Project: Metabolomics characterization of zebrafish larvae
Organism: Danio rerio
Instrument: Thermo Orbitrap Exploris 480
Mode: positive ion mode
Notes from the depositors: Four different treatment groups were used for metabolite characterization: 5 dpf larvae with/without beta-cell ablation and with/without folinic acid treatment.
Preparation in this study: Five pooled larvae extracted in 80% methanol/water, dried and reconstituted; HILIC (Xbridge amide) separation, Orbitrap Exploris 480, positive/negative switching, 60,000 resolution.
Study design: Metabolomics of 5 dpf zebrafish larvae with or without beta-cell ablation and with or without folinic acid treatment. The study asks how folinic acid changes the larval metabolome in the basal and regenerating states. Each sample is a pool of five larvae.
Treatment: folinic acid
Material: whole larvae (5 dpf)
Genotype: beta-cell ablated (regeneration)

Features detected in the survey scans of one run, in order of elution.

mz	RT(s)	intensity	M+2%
501.358	346	7.8e4	-
89.842	348	1.3e5	-
121.076	348	1.2e5	-
167.076	348	9.7e4	-
210.049	348	9.0e4	-
719.541	349	1.7e5	-
86.953	349	1.2e5	-
345.144	349	9.5e4	-
84.062	349	9.1e4	-
740.518	350	1.3e5	-
791.540	350	2.0e5	-
92.510	350	1.5e5	-
296.169	350	8.5e4	-
836.606	350	7.3e4	-
718.538	352	3.7e5	-
89.843	352	1.4e5	-
164.066	352	8.1e4	-
824.610	353	1.1e5	-
134.027	354	9.2e4	-
875.599	355	8.6e4	-
806.491	356	3.0e5	-
186.039	356	2.5e5	-
785.586	356	2.5e5	-
772.584	356	9.7e4	-
761.585	356	9.5e4	-
792.589	356	5.2e5	-
749.531	356	2.5e5	-
92.510	356	1.7e5	-
746.567	356	1.5e5	-
224.041	356	1.2e5	-
82.400	356	1.0e5	-
201.645	356	8.4e4	-
854.567	356	7.5e4	-
82.053	357	4.2e5	-
171.113	357	3.5e5	-
778.573	357	2.9e5	-
127.087	357	1.7e5	-
723.515	357	1.6e5	-
770.569	357	1.5e5	-
874.595	357	1.3e5	-
794.566	358	7.4e5	-
822.600	358	6.3e5	-
791.579	358	5.6e5	-
238.057	358	5.0e5	-
766.574	358	3.7e5	-
790.537	358	3.7e5	-
89.843	358	1.9e5	-
734.565	358	1.7e5	-
86.953	358	1.2e5	-
787.669	358	1.2e5	-
235.111	358	7.9e4	-
896.631	358	7.3e4	-
717.591	358	5.1e5	15
748.528	358	4.1e5	-
707.542	358	3.5e5	-
84.948	358	1.0e5	-
720.555	358	8.6e4	-
92.622	358	7.9e4	-
104.107	358	7.3e4	-
346.332	359	1.3e5	-
701.576	359	9.4e4	-
82.048	360	1.3e5	-
230.140	361	7.2e4	-
722.512	362	2.7e5	-
245.095	362	2.0e5	-
749.618	362	8.7e4	-
260.186	362	3.2e5	-
260.124	362	8.1e4	-
744.554	363	5.3e5	-
864.622	364	5.8e5	27
733.557	364	5.2e5	-
806.669	364	2.7e5	-
806.491	364	2.7e5	-
793.596	364	2.1e5	-
700.572	364	2.1e5	-
111.092	364	8.0e4	-
92.622	364	7.7e4	-
85.076	365	6.3e5	-
828.552	365	4.9e5	-
731.606	365	1.1e5	-
806.697	365	1.0e5	-
690.544	365	8.5e4	-
99.055	365	8.5e4	-
786.592	365	7.3e4	-
274.201	365	1.1e5	-
202.072	366	2.9e5	-
225.118	366	9.8e4	-
276.127	367	3.7e5	-
844.526	367	7.3e4	-
89.731	367	6.3e5	-
141.999	368	2.5e5	-
80.037	368	2.5e5	-
496.340	369	9.9e4	-
155.054	369	9.6e4	-
361.139	370	1.1e5	-
160.097	370	7.5e4	-
541.265	371	1.6e5	-
326.378	371	1.5e5	-
215.062	371	1.1e5	-
578.338	371	9.8e4	-
